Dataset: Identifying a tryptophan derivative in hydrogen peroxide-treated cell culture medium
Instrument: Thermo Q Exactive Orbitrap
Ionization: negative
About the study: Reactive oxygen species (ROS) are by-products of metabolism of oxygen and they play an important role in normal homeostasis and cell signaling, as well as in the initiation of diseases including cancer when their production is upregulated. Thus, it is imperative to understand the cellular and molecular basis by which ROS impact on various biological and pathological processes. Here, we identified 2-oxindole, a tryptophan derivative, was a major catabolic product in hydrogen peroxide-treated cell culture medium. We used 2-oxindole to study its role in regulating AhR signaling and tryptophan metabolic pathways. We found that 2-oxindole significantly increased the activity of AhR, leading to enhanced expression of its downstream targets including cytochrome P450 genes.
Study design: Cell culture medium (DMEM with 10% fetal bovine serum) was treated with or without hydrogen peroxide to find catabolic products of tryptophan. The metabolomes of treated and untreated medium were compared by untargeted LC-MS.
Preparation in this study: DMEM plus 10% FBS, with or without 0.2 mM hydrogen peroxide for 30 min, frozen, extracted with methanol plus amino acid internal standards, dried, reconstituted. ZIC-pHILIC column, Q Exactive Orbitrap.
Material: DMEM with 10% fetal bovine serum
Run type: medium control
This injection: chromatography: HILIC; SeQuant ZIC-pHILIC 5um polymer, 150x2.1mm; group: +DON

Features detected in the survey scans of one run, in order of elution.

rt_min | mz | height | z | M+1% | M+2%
0.13 | 130.0862 | 4.8e6 | 1 | 6 | -
0.13 | 116.0706 | 2.4e6 | 1 | 4 | -
0.13 | 91.0389 | 1.7e6 | - | - | -
0.13 | 157.1224 | 1.4e6 | - | - | -
0.13 | 100.9845 | 9.2e5 | - | - | -
0.13 | 161.0445 | 9.0e5 | - | - | -
0.13 | 255.2328 | 8.3e5 | 1 | 17 | -
0.13 | 179.0553 | 7.6e5 | - | - | -
0.13 | 137.1034 | 7.4e5 | - | - | -
0.13 | 88.0393 | 7.4e5 | - | - | -
0.13 | 80.9641 | 6.1e5 | - | - | -
0.13 | 134.0461 | 6.1e5 | - | - | -
0.13 | 102.0549 | 5.8e5 | - | - | -
0.13 | 96.9687 | 5.1e5 | - | - | -
0.13 | 330.9999 | 5.0e5 | - | - | -
0.13 | 128.0342 | 4.5e5 | - | - | -
0.13 | 112.0505 | 4.3e5 | - | - | -
0.13 | 231.0058 | 4.0e5 | - | - | -
0.13 | 283.2643 | 3.3e5 | 1 | 19 | -
0.13 | 164.0708 | 3.3e5 | - | - | -
0.13 | 122.0844 | 3.3e5 | - | - | -
0.13 | 144.9744 | 3.2e5 | - | - | -
0.13 | 124.0393 | 3.1e5 | - | - | -
0.13 | 135.0441 | 2.5e5 | - | - | -
0.13 | 199.1697 | 2.4e5 | 1 | 17 | -
0.13 | 114.0550 | 2.2e5 | - | - | -
0.13 | 72.0079 | 2.1e5 | - | - | -
0.13 | 122.0237 | 2.1e5 | - | - | -
0.15 | 73.0283 | 1.8e6 | 1 | 2 | -
0.15 | 115.0753 | 1.7e6 | 1 | 6 | 6
0.15 | 87.0440 | 1.1e6 | 1 | 3 | -
0.15 | 129.0910 | 7.5e5 | 1 | 7 | 35
0.15 | 215.0093 | 7.1e5 | - | - | -
0.15 | 219.1750 | 4.3e5 | 1 | 15 | -
0.24 | 93.0002 | 5.4e5 | - | - | -
0.27 | 116.9274 | 2.9e5 | - | - | -
0.33 | 121.0284 | 4.2e5 | - | - | -
0.36 | 82.0287 | 5.9e5 | 1 | 5 | -
0.40 | 172.9571 | 2.2e5 | - | - | -
0.54 | 82.0287 | 4.4e5 | - | - | -
0.66 | 106.0198 | 3.3e5 | - | - | -
0.71 | 106.0594 | 3.5e5 | 1 | 6 | -
0.81 | 95.0240 | 5.8e5 | - | - | -
0.81 | 160.0619 | 3.5e5 | - | - | -
0.81 | 110.0429 | 2.1e5 | - | - | -
0.88 | 106.0593 | 3.3e5 | - | - | -
0.93 | 111.0552 | 6.3e5 | - | - | -
0.95 | 109.0395 | 4.1e6 | - | - | -
0.95 | 92.0243 | 2.0e6 | 1 | 3 | -
0.95 | 82.0399 | 1.8e6 | 1 | 3 | -
0.95 | 110.0348 | 1.4e6 | - | - | -
0.95 | 123.0553 | 1.0e6 | - | - | -
0.95 | 138.0662 | 8.6e5 | - | - | -
0.95 | 149.0459 | 7.3e5 | - | - | -
0.95 | 108.0192 | 6.4e5 | - | - | -
0.95 | 108.0385 | 5.9e5 | - | - | -
0.95 | 107.0241 | 5.1e5 | 1 | 5 | 9
0.95 | 82.0287 | 5.0e5 | - | - | -
0.95 | 97.0396 | 4.5e5 | - | - | -
0.95 | 106.0198 | 4.3e5 | - | - | -
0.95 | 165.0773 | 4.1e5 | - | - | -
0.95 | 84.0192 | 3.4e5 | - | - | -
1.30 | 82.0287 | 4.5e5 | - | - | -
1.30 | 106.0203 | 3.7e5 | - | - | -
1.43 | 136.0506 | 1.6e6 | - | - | -
1.43 | 171.0668 | 1.3e6 | - | - | -
1.43 | 130.0400 | 1.2e6 | - | - | -
1.43 | 122.0349 | 1.1e6 | - | - | -
1.43 | 107.0241 | 4.3e5 | 1 | 7 | -
1.43 | 216.0886 | 3.8e5 | - | - | -
1.43 | 204.0885 | 3.1e5 | - | - | -
1.43 | 117.0195 | 2.9e5 | - | - | -
1.43 | 148.0619 | 2.6e5 | - | - | -
1.43 | 133.0397 | 2.0e5 | - | - | -
1.43 | 158.0714 | 1.9e5 | - | - | -
1.48 | 106.0196 | 3.3e5 | - | - | -
1.50 | 106.0595 | 4.2e5 | - | - | -
1.69 | 106.0201 | 4.4e5 | - | - | -
1.71 | 82.0287 | 4.5e5 | - | - | -
1.82 | 106.0399 | 3.9e7 | - | - | -
1.82 | 107.0352 | 1.6e7 | - | - | -
1.82 | 132.0556 | 4.0e6 | - | - | -
1.82 | 145.0509 | 3.3e6 | 1 | 7 | -
1.82 | 131.0352 | 2.5e6 | - | - | -
1.82 | 133.0509 | 2.0e6 | - | - | -
1.82 | 159.0667 | 1.3e6 | - | - | -
1.82 | 147.0666 | 1.0e6 | - | - | -
1.82 | 175.0617 | 8.1e5 | - | - | -
1.82 | 172.0620 | 6.8e5 | - | - | -
1.82 | 198.0778 | 6.6e5 | 1 | 11 | -
1.82 | 173.0824 | 6.0e5 | - | - | -
1.82 | 213.0889 | 5.3e5 | 1 | 11 | -
1.82 | 162.0776 | 4.3e5 | - | - | -
1.82 | 161.0823 | 4.3e5 | - | - | -
1.82 | 158.0463 | 4.2e5 | - | - | -
1.82 | 96.0556 | 4.1e5 | - | - | -
1.82 | 174.0777 | 3.4e5 | 1 | 10 | -
1.82 | 135.0666 | 3.3e5 | - | - | -
1.82 | 160.0507 | 3.3e5 | - | - | -
1.82 | 191.0931 | 2.8e5 | 1 | 14 | -
1.82 | 199.0731 | 2.7e5 | - | - | -
1.82 | 214.0729 | 2.6e5 | - | - | -
1.82 | 228.0887 | 2.5e5 | - | - | -
1.82 | 196.0622 | 2.2e5 | - | - | -
1.82 | 229.0840 | 2.1e5 | - | - | -
1.82 | 108.0322 | 2.1e5 | - | - | -
1.82 | 156.0558 | 1.9e5 | - | - | -
1.90 | 107.0431 | 2.1e6 | - | - | -
1.90 | 120.0556 | 1.5e6 | - | - | -
1.90 | 186.0778 | 1.5e6 | - | - | -
1.90 | 148.0506 | 1.4e6 | - | - | -
1.90 | 157.0510 | 1.3e6 | 1 | 7 | 2
1.90 | 150.0663 | 1.2e6 | 1 | 8 | -
1.90 | 105.0448 | 1.0e6 | - | - | -
1.90 | 118.0400 | 1.0e6 | 1 | 6 | -
1.90 | 162.0664 | 6.8e5 | 1 | 9 | 19
1.90 | 189.0775 | 6.3e5 | - | - | -
1.90 | 190.0727 | 5.6e5 | - | - | -
1.90 | 146.0714 | 5.4e5 | - | - | -
1.90 | 144.0557 | 5.4e5 | 1 | 8 | -
1.90 | 202.0728 | 4.8e5 | - | - | -
1.90 | 161.0460 | 4.2e5 | 1 | 8 | -
1.90 | 225.0890 | 3.9e5 | 1 | 14 | -
1.90 | 187.0618 | 3.7e5 | - | - | -
1.90 | 200.0935 | 3.6e5 | - | - | -
1.90 | 210.0780 | 3.1e5 | - | - | -
1.90 | 185.0826 | 2.8e5 | 1 | 14 | -
1.90 | 212.0937 | 2.8e5 | 1 | 12 | -
1.90 | 173.0461 | 2.7e5 | - | - | -
1.90 | 119.0604 | 2.7e5 | - | - | -
1.90 | 183.0669 | 2.5e5 | - | - | -
1.90 | 188.0570 | 2.5e5 | - | - | -
1.90 | 164.0820 | 2.4e5 | - | - | -
1.90 | 135.0302 | 2.4e5 | - | - | -
1.90 | 243.0997 | 2.3e5 | - | - | -
1.90 | 151.0615 | 2.3e5 | - | - | -
1.90 | 187.0730 | 2.1e5 | - | - | -
1.92 | 163.0616 | 2.0e6 | 1 | 6 | -
1.92 | 121.0509 | 1.6e6 | 1 | 5 | -
1.92 | 124.0505 | 9.5e5 | - | - | -
1.92 | 134.0349 | 9.4e5 | - | - | -
1.92 | 184.0621 | 3.5e5 | - | - | -
1.92 | 108.0555 | 3.3e5 | - | - | -
1.92 | 133.0590 | 2.5e5 | - | - | -
1.92 | 201.0776 | 2.4e5 | 1 | 10 | -
1.92 | 203.0932 | 2.1e5 | 1 | 11 | -
1.92 | 237.0891 | 1.9e5 | - | - | -
1.95 | 82.0287 | 4.5e5 | - | - | -
1.97 | 91.0290 | 2.5e6 | 1 | 4 | -
1.97 | 81.0447 | 8.3e5 | 1 | 4 | -
1.97 | 177.0774 | 7.9e5 | 1 | 7 | -
1.97 | 68.0130 | 6.6e5 | - | - | -
1.97 | 107.0241 | 5.2e5 | - | - | -
1.97 | 121.0397 | 4.4e5 | - | - | -
1.97 | 135.0553 | 2.7e5 | - | - | -
1.97 | 146.0350 | 2.3e5 | - | - | -
1.97 | 211.0732 | 2.3e5 | - | - | -
1.97 | 104.0244 | 2.2e5 | - | - | -
1.97 | 137.0458 | 2.1e5 | - | - | -
1.97 | 119.0240 | 2.0e5 | - | - | -
1.99 | 106.0201 | 3.5e5 | - | - | -
2.06 | 82.0287 | 3.2e5 | - | - | -
2.06 | 106.0591 | 2.5e5 | - | - | -
2.19 | 82.0287 | 3.4e5 | - | - | -
2.27 | 82.0287 | 4.2e5 | - | - | -
2.36 | 90.9703 | 2.0e5 | - | - | -
2.57 | 83.0239 | 3.9e6 | - | - | -
2.57 | 134.0713 | 4.7e5 | - | - | -
2.57 | 82.0287 | 4.2e5 | - | - | -
2.57 | 106.0205 | 3.4e5 | - | - | -
2.57 | 885.5540 | 2.3e5 | 1 | 51 | 17
2.65 | 485.2834 | 6.8e5 | 1 | 27 | -
2.65 | 106.0592 | 3.2e5 | - | - | -
2.65 | 165.0400 | 2.7e5 | - | - | -
2.65 | 697.2936 | 2.4e5 | 1 | 33 | -
2.65 | 273.1273 | 2.4e5 | 2 | 26 | -
2.68 | 339.1999 | 1.5e7 | 1 | 19 | 4
2.68 | 239.0594 | 2.6e5 | - | - | -
2.71 | 325.1843 | 2.6e7 | 1 | 18 | 4
2.71 | 387.1852 | 2.6e5 | 1 | 26 | -
2.71 | 373.1692 | 2.2e5 | 1 | 20 | -
2.74 | 311.1688 | 2.7e7 | 1 | 17 | 4
2.74 | 283.2641 | 1.4e7 | 1 | 18 | 1
2.74 | 297.1530 | 1.1e7 | 1 | 15 | 3
2.74 | 265.1479 | 8.8e5 | 1 | 12 | 5
2.74 | 323.1687 | 3.6e5 | 1 | 19 | -
2.74 | 339.2328 | 3.5e5 | 1 | 24 | -
2.74 | 336.3274 | 2.9e5 | 1 | 22 | -
2.78 | 255.2328 | 3.4e7 | 1 | 16 | 1
2.78 | 281.2486 | 4.8e6 | 1 | 17 | -
2.78 | 279.2329 | 3.3e6 | 1 | 16 | -
2.78 | 283.1106 | 6.8e5 | 1 | 14 | -
2.78 | 305.1759 | 5.8e5 | 1 | 19 | -
2.78 | 277.2173 | 4.1e5 | 1 | 20 | -
2.78 | 269.2487 | 3.9e5 | 1 | 19 | -
2.78 | 106.0197 | 3.8e5 | - | - | -
2.78 | 309.1532 | 3.1e5 | 1 | 23 | -
2.78 | 337.1845 | 2.3e5 | 1 | 21 | -
2.78 | 295.1374 | 2.2e5 | - | - | -
2.78 | 327.2331 | 2.1e5 | 1 | 25 | -
2.81 | 90.0087 | 5.9e5 | - | - | -
2.81 | 106.0598 | 3.9e5 | - | - | -
2.81 | 116.0243 | 3.2e5 | - | - | -
2.84 | 227.2013 | 4.5e6 | 1 | 14 | -
2.84 | 248.0799 | 1.8e6 | 2 | 21 | -
2.84 | 253.2173 | 8.4e5 | 1 | 17 | -
2.84 | 326.3065 | 8.3e5 | 1 | 20 | -
2.84 | 241.0720 | 4.0e5 | 2 | 25 | -
2.84 | 241.2171 | 3.2e5 | 1 | 19 | -
2.84 | 447.1348 | 3.1e5 | 1 | 24 | -
2.84 | 297.2435 | 2.3e5 | - | - | -
2.84 | 374.2452 | 2.2e5 | - | - | -
2.87 | 293.1760 | 6.2e6 | 1 | 16 | -
2.87 | 299.2017 | 1.9e6 | 1 | 21 | -
2.87 | 298.2752 | 1.4e6 | 1 | 17 | -
2.87 | 257.1757 | 1.4e6 | 1 | 14 | -
2.87 | 303.2330 | 1.2e6 | 1 | 20 | -
2.87 | 199.1697 | 1.1e6 | 1 | 12 | -
2.87 | 295.2279 | 4.9e5 | 1 | 22 | -
2.87 | 236.1052 | 3.9e5 | - | - | -
2.87 | 265.1081 | 3.1e5 | - | - | -
2.87 | 385.1661 | 3.0e5 | 1 | 25 | -
2.87 | 221.1543 | 2.8e5 | - | - | -
2.87 | 219.1750 | 2.6e5 | - | - | -
2.87 | 309.1707 | 2.6e5 | 1 | 20 | -
2.87 | 271.2281 | 2.1e5 | - | - | -
2.96 | 171.1382 | 6.9e5 | 1 | 8 | -
2.99 | 106.0596 | 3.6e5 | - | - | -
3.06 | 157.1225 | 1.5e6 | 1 | 8 | -
3.08 | 556.3271 | 4.8e5 | 1 | 32 | -
3.08 | 584.3591 | 3.4e5 | 1 | 32 | -
3.10 | 165.0400 | 3.8e5 | - | - | -
3.15 | 143.1068 | 7.2e5 | 1 | 7 | -
3.17 | 305.1184 | 1.1e6 | 1 | 20 | 16
3.17 | 106.0596 | 3.0e5 | - | - | -
3.19 | 182.0087 | 3.8e5 | 1 | 6 | -
3.22 | 106.0197 | 2.5e5 | - | - | -
3.24 | 242.1759 | 5.6e5 | 1 | 12 | -
3.28 | 81.0447 | 6.0e5 | - | - | -
3.30 | 129.0910 | 4.3e5 | - | - | -
3.33 | 106.0204 | 2.9e5 | - | - | -
3.33 | 187.0063 | 2.0e5 | - | - | -
3.38 | 199.0757 | 1.1e7 | 1 | 13 | 1
3.38 | 164.9771 | 1.9e6 | 1 | 3 | 4
3.38 | 93.0335 | 1.1e6 | 1 | 4 | -
3.38 | 194.9880 | 6.2e5 | 1 | 5 | 5
3.38 | 227.0710 | 3.1e5 | 1 | 17 | -
3.40 | 207.0115 | 6.8e5 | 1 | 8 | -
3.40 | 193.0992 | 6.3e5 | - | - | -
3.43 | 129.0546 | 3.5e6 | 1 | 5 | -
3.43 | 115.0753 | 1.1e6 | - | - | -
3.43 | 135.0747 | 4.7e5 | - | - | -
3.46 | 113.0063 | 4.2e5 | - | - | -
3.46 | 90.9703 | 3.2e5 | - | - | -
3.48 | 112.9625 | 6.6e5 | - | - | -
3.53 | 112.9623 | 3.8e5 | - | - | -
3.55 | 113.0062 | 1.2e6 | 1 | 2 | -
3.55 | 112.9615 | 4.7e5 | - | - | -
3.57 | 146.0237 | 5.1e5 | 1 | 10 | -
3.59 | 112.9843 | 1.1e8 | 1 | 2 | -
3.59 | 68.9946 | 8.9e6 | 1 | 1 | -
3.59 | 174.9851 | 1.2e6 | 1 | 3 | -
3.61 | 213.9633 | 2.9e5 | 1 | 8 | 8
3.63 | 113.0060 | 1.2e6 | - | - | -
3.63 | 112.9621 | 1.1e6 | - | - | -
3.63 | 121.0283 | 2.2e5 | - | - | -
3.72 | 166.0534 | 1.1e6 | - | - | -
3.76 | 121.0284 | 1.7e6 | 1 | 6 | -
3.81 | 150.0009 | 2.6e6 | 1 | 6 | 4
3.85 | 148.9999 | 2.6e5 | - | - | -
3.87 | 92.0206 | 5.1e5 | - | - | -
3.89 | 91.0209 | 1.0e7 | - | - | -
3.89 | 74.9896 | 4.0e5 | - | - | -
3.89 | 93.0002 | 3.7e5 | - | - | -
3.89 | 93.0178 | 3.1e5 | - | - | -
3.89 | 82.0287 | 2.7e5 | - | - | -
3.98 | 165.9781 | 4.1e6 | 1 | 6 | 8
3.98 | 82.0287 | 3.1e5 | - | - | -
3.98 | 106.0199 | 2.7e5 | - | - | -
4.03 | 172.9905 | 2.1e5 | - | - | -
4.05 | 131.0352 | 1.4e6 | - | - | -
4.12 | 353.0493 | 4.3e5 | 1 | 19 | -
4.14 | 106.0202 | 2.3e5 | - | - | -
4.18 | 101.0597 | 4.0e5 | - | - | -
4.33 | 114.9352 | 1.2e6 | - | - | -
4.33 | 116.9334 | 5.4e5 | - | - | -
4.33 | 123.9010 | 4.7e5 | - | - | -
4.33 | 121.0284 | 3.5e5 | - | - | -
4.33 | 82.0287 | 3.2e5 | - | - | -
4.33 | 105.9349 | 2.5e5 | - | - | -
4.41 | 106.0595 | 2.9e5 | - | - | -
4.44 | 130.0400 | 8.5e5 | - | - | -
4.44 | 105.0448 | 6.7e5 | - | - | -
4.44 | 118.0400 | 6.6e5 | - | - | -
4.44 | 106.0199 | 2.7e5 | - | - | -
4.44 | 160.0507 | 2.0e5 | - | - | -
4.46 | 82.0287 | 3.1e5 | - | - | -
4.46 | 96.0556 | 2.9e5 | - | - | -
4.50 | 121.0284 | 4.0e5 | - | - | -
4.64 | 121.0397 | 5.9e5 | 1 | 5 | -
4.73 | 106.0200 | 2.5e5 | - | - | -
4.81 | 106.0203 | 2.7e5 | - | - | -
4.83 | 111.0552 | 4.6e5 | - | - | -
4.83 | 165.0773 | 3.3e5 | 1 | 7 | -
4.83 | 82.0287 | 3.3e5 | - | - | -
4.85 | 81.0447 | 5.4e5 | - | - | -
4.85 | 106.0599 | 2.5e5 | - | - | -
4.98 | 106.0593 | 1.9e5 | 1 | 7 | -
5.14 | 87.0440 | 4.9e5 | 1 | 3 | -
5.34 | 133.9907 | 7.7e5 | - | - | -
5.62 | 166.0170 | 4.8e6 | 1 | 4 | 4
5.64 | 339.9834 | 2.1e5 | - | - | -
5.90 | 134.0462 | 2.9e5 | 1 | 5 | -
5.94 | 136.0185 | 4.3e5 | - | - | -
5.94 | 87.0077 | 2.1e5 | - | - | -
5.96 | 132.0114 | 4.7e5 | - | - | -
6.05 | 109.0395 | 2.6e6 | 1 | 4 | 1
6.05 | 132.0556 | 2.4e6 | 1 | 5 | 3
6.05 | 145.0510 | 2.1e6 | 1 | 6 | 3
6.05 | 131.0352 | 1.6e6 | 1 | 5 | 8
6.05 | 163.0616 | 1.4e6 | - | - | -
6.05 | 92.0243 | 1.3e6 | 1 | 4 | -
6.05 | 107.0431 | 1.2e6 | 1 | 3 | 7
6.05 | 136.0506 | 1.1e6 | 1 | 6 | -
6.05 | 82.0399 | 1.1e6 | - | - | -
6.05 | 121.0509 | 1.0e6 | 1 | 4 | -
6.05 | 148.0507 | 9.2e5 | 1 | 6 | 3
6.05 | 120.0556 | 8.8e5 | 1 | 6 | 5
6.05 | 186.0778 | 8.8e5 | 1 | 9 | 4
6.05 | 171.0668 | 8.1e5 | 1 | 6 | 3
6.05 | 159.0667 | 8.0e5 | 1 | 6 | -
6.05 | 110.0348 | 7.9e5 | 1 | 4 | -
6.05 | 150.0663 | 7.8e5 | - | - | -
6.05 | 157.0510 | 7.8e5 | 1 | 7 | -
6.05 | 122.0349 | 7.7e5 | 1 | 5 | 2
6.05 | 130.0400 | 7.1e5 | - | - | -
6.05 | 147.0666 | 6.9e5 | 1 | 6 | 5
6.05 | 118.0400 | 6.6e5 | 1 | 5 | 4
6.05 | 134.0349 | 6.4e5 | 1 | 4 | -
6.05 | 105.0448 | 6.0e5 | - | - | -
6.05 | 123.0553 | 6.0e5 | 1 | 5 | -
6.05 | 175.0617 | 5.5e5 | 1 | 6 | -
6.05 | 177.0774 | 4.9e5 | 1 | 9 | -
6.05 | 138.0662 | 4.9e5 | - | - | -
6.05 | 108.0192 | 4.9e5 | 1 | 4 | -
6.05 | 149.0459 | 4.6e5 | 1 | 6 | 9
6.05 | 90.0087 | 4.6e5 | 1 | 4 | -
6.05 | 68.0130 | 4.4e5 | - | - | -
6.05 | 172.0620 | 4.2e5 | 1 | 7 | 24
6.05 | 162.0664 | 4.1e5 | 1 | 7 | -
6.05 | 198.0779 | 3.9e5 | - | - | -
6.05 | 111.0552 | 3.9e5 | - | - | -
6.05 | 189.0775 | 3.9e5 | 1 | 9 | -
6.05 | 173.0824 | 3.6e5 | 1 | 9 | 5
6.05 | 95.0240 | 3.6e5 | - | - | -
6.05 | 134.0713 | 3.4e5 | - | - | -
6.05 | 82.0287 | 3.3e5 | - | - | -
6.05 | 108.0555 | 3.3e5 | - | - | -
6.05 | 190.0727 | 3.3e5 | - | - | -
6.05 | 107.0241 | 3.3e5 | - | - | -
6.05 | 108.0385 | 3.2e5 | - | - | -
6.05 | 144.0557 | 3.2e5 | - | - | -
6.05 | 146.0714 | 3.0e5 | 1 | 7 | 14
6.05 | 213.0889 | 2.9e5 | - | - | -
6.05 | 202.0728 | 2.9e5 | 1 | 7 | -
6.05 | 121.0397 | 2.7e5 | - | - | -
6.05 | 106.0203 | 2.7e5 | - | - | -
6.05 | 160.0620 | 2.6e5 | - | - | -
6.05 | 158.0463 | 2.6e5 | - | - | -
6.05 | 161.0460 | 2.5e5 | - | - | -
6.05 | 216.0886 | 2.5e5 | - | - | -
6.05 | 184.0621 | 2.3e5 | - | - | -
6.05 | 116.0243 | 2.3e5 | - | - | -
6.05 | 162.0776 | 2.3e5 | 1 | 9 | -
6.05 | 161.0823 | 2.2e5 | 1 | 7 | 9
6.05 | 187.0618 | 2.2e5 | 1 | 8 | -
6.05 | 225.0890 | 2.2e5 | - | - | -
6.05 | 165.0773 | 2.1e5 | - | - | -
6.05 | 200.0935 | 2.1e5 | - | - | -
6.05 | 84.0192 | 2.1e5 | - | - | -
6.05 | 117.0196 | 2.1e5 | - | - | -
6.05 | 135.0666 | 2.0e5 | - | - | -
6.05 | 204.0885 | 1.9e5 | 1 | 7 | -
6.05 | 160.0507 | 1.9e5 | - | - | -
6.07 | 106.0595 | 2.1e5 | - | - | -
6.10 | 218.1029 | 8.9e5 | - | - | -
6.10 | 307.1123 | 3.3e5 | 1 | 16 | -
6.12 | 73.0283 | 1.4e6 | - | - | -
6.17 | 106.0197 | 2.1e5 | - | - | -
6.19 | 152.0456 | 4.6e5 | - | - | -
6.25 | 124.0063 | 5.5e5 | - | - | -
6.25 | 110.9746 | 3.5e5 | - | - | -
6.52 | 93.0003 | 2.0e5 | - | - | -
6.64 | 82.9530 | 4.6e5 | - | - | -
6.69 | 111.0189 | 4.0e5 | 1 | 9 | 6
6.71 | 306.0580 | 2.3e5 | 1 | 14 | 8
6.71 | 243.0620 | 2.1e5 | 1 | 17 | -
6.73 | 164.0344 | 7.8e5 | - | - | -
6.79 | 164.0707 | 4.8e6 | 1 | 9 | -
6.79 | 174.0981 | 3.1e6 | - | - | -
